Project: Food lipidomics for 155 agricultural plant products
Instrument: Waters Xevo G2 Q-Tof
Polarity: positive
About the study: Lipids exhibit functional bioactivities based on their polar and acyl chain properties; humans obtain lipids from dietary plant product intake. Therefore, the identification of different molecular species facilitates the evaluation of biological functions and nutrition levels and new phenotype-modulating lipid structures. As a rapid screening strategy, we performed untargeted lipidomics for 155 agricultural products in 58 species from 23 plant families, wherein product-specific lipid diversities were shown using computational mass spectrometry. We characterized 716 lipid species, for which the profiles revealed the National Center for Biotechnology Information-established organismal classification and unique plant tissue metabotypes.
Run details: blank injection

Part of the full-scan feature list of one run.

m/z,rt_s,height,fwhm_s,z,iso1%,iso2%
239.156,546,1.7e2,1,-,-,-
197.116,546,1.6e2,3,-,-,-
199.004,546,2.1e2,2,-,-,-
419.324,546,1.3e2,3,-,-,-
151.121,546,1.2e2,2,-,-,-
279.158,547,4.8e2,7,-,-,-
429.233,547,3.7e2,1,-,-,-
187.124,547,1.3e2,3,-,-,-
209.084,547,4.0e2,2,-,-,-
155.079,547,1.6e2,4,-,-,-
158.157,547,3.0e2,3,-,-,-
690.493,547,2.9e2,2,-,-,-
413.277,547,2.5e2,3,-,-,-
243.018,547,1.2e2,3,-,-,-
183.147,547,1.2e2,2,-,-,-
198.160,547,1.9e2,3,-,-,-
131.036,547,1.6e2,3,-,-,-
195.125,547,1.3e2,3,-,-,-
171.133,547,1.3e2,4,-,-,-
338.335,548,2.8e2,2,-,-,-
130.048,548,1.8e2,3,-,-,-
714.494,548,2.3e2,2,-,-,-
125.107,548,2.2e2,2,-,-,-
139.122,548,2.3e2,2,-,-,-
163.139,549,3.1e2,2,-,-,-
183.145,549,1.5e2,2,-,-,-
691.519,549,1.4e2,2,-,-,-
219.176,549,4.8e2,2,-,-,-
300.287,550,1.8e2,3,-,-,-
688.489,550,1.5e2,2,-,-,-
413.253,550,1.2e2,2,-,-,-
167.034,550,3.8e2,3,-,-,-
199.166,550,1.6e2,2,-,-,-
130.052,551,1.9e2,4,-,-,-
118.087,551,1.4e2,1,-,-,-
338.346,551,4.0e2,2,-,-,-
1290.363,551,2.2e2,1,-,-,-
279.095,551,1.9e2,1,-,-,-
111.097,551,1.2e2,2,-,-,-
427.377,552,3.3e2,2,-,-,-
125.110,552,1.7e2,2,-,-,-
690.509,552,3.4e2,3,-,-,-
198.157,552,1.8e2,5,-,-,-
169.134,552,5.2e2,2,-,-,-
129.103,553,3.7e2,3,-,-,-
449.339,553,2.5e2,3,-,-,-
878.837,553,1.9e2,2,-,-,-
301.217,553,1.6e2,3,-,-,-
139.118,553,1.5e2,1,-,-,-
255.163,553,1.5e2,2,-,-,-
853.790,553,4.5e2,2,-,-,-
852.801,553,5.2e2,5,-,-,-
167.033,554,5.0e2,4,-,-,-
1292.378,554,2.6e2,2,-,-,-
199.170,554,2.5e2,4,-,-,-
199.002,554,2.2e2,4,-,-,-
195.117,554,1.5e2,3,-,-,-
338.341,554,2.8e2,3,-,-,-
712.480,554,2.0e2,2,-,-,-
194.123,554,1.6e2,2,-,-,-
690.490,554,2.4e2,2,-,-,-
274.272,554,1.9e2,2,-,-,-
1292.439,554,1.2e2,3,-,-,-
199.174,555,4.5e2,2,-,-,-
217.116,555,1.8e2,1,-,-,-
280.175,555,1.2e2,3,-,-,-
265.139,555,3.6e2,2,-,-,-
131.109,555,2.2e2,3,-,-,-
111.117,555,1.5e2,3,-,-,-
450.362,556,1.4e2,2,-,-,-
171.135,556,3.7e2,1,-,-,-
371.102,556,1.6e2,1,-,-,-
153.091,556,1.2e2,2,-,-,-
139.122,556,1.3e2,3,-,-,-
191.076,557,1.2e2,2,-,-,-
392.284,557,4.8e2,4,-,-,-
183.104,557,2.9e2,2,-,-,-
129.108,557,1.8e2,2,-,-,-
157.139,557,1.4e2,2,-,-,-
156.120,558,2.0e2,4,-,-,-
371.097,558,1.5e2,1,-,-,-
904.849,558,1.3e2,2,-,-,-
690.507,559,2.0e2,2,-,-,-
142.938,559,1.9e2,2,-,-,-
139.043,559,2.3e2,3,-,-,-
169.131,559,2.3e2,3,-,-,-
172.101,559,1.8e2,3,-,-,-
274.274,559,1.4e2,2,-,-,-
198.156,559,1.3e2,2,-,-,-
879.814,559,2.2e2,2,-,-,-
401.222,559,1.2e2,2,-,-,-
199.000,559,1.6e2,3,-,-,-
111.094,560,1.5e2,2,-,-,-
338.337,560,3.8e2,3,-,-,-
158.155,560,2.6e2,1,-,-,-
392.291,560,3.7e2,4,-,-,-
904.833,560,2.4e2,2,-,-,-
130.049,561,3.7e2,3,-,-,-
878.819,561,2.2e2,3,-,-,-
371.321,561,1.6e2,2,-,-,-
